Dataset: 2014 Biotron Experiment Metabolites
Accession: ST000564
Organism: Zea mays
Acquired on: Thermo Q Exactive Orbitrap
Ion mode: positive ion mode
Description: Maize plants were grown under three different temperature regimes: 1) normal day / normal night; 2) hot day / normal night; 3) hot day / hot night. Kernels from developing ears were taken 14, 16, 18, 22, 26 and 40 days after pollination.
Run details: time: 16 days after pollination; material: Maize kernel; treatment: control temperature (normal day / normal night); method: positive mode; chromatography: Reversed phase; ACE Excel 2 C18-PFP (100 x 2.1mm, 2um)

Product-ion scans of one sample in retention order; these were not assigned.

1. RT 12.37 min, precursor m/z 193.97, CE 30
(58.066 369)
(69.959 208)
(130.017 307)
(135.045 999)

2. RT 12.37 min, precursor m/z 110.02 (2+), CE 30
(72.938 32)
(76.516 35)
(77.999 42)
(85.521 45)
(86.506 38)
(87.005 999)
(87.506 43)
(96.010 266)
(97.010 36)
(98.513 125)
(113.964 183)
(131.975 189)

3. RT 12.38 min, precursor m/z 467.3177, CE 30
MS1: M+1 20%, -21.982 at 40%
(113.046 511)
(167.166 462)
(199.883 530)
(299.183 488)
(352.944 489)
(467.320 999)

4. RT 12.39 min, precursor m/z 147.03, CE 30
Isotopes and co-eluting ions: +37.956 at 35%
(64.928 162)
(84.045 132)
(122.020 72)
(123.965 950)
(124.016 999)
(142.026 327)
(147.031 122)

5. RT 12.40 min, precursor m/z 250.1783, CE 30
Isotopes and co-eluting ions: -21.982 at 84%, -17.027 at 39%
(52.253 908)
(60.082 918)
(69.401 892)
(112.701 933)
(130.517 834)
(168.550 999)

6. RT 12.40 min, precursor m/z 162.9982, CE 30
(59.911 92)
(61.979 83)
(65.041 88)
(100.025 341)
(116.966 414)
(118.035 220)
(122.072 121)
(132.950 94)
(139.982 999)
(140.030 584)

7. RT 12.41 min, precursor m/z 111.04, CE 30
(78.000 40)
(87.005 999)
(88.005 52)
(88.024 43)
(96.010 350)
(97.010 128)
(98.008 30)

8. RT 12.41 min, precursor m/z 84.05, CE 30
(84.045 999)

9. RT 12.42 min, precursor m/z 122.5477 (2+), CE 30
(56.966 326)
(58.506 44)
(67.511 141)
(70.013 54)
(76.516 137)
(79.019 564)
(85.521 31)
(88.024 999)
(88.526 48)
(90.527 51)
(97.029 117)
(99.532 78)

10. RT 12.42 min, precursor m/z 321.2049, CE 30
(119.849 197)
(138.133 234)
(138.143 212)
(264.170 243)
(321.206 999)

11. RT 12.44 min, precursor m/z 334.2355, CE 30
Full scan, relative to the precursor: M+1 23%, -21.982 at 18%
(64.015 37)
(89.882 39)
(334.236 999)

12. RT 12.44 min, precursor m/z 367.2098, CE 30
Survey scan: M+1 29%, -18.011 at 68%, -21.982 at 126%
(59.061 480)
(69.071 264)
(120.003 235)
(121.122 255)
(158.105 266)
(185.054 250)
(317.804 256)
(336.956 318)
(367.209 999)
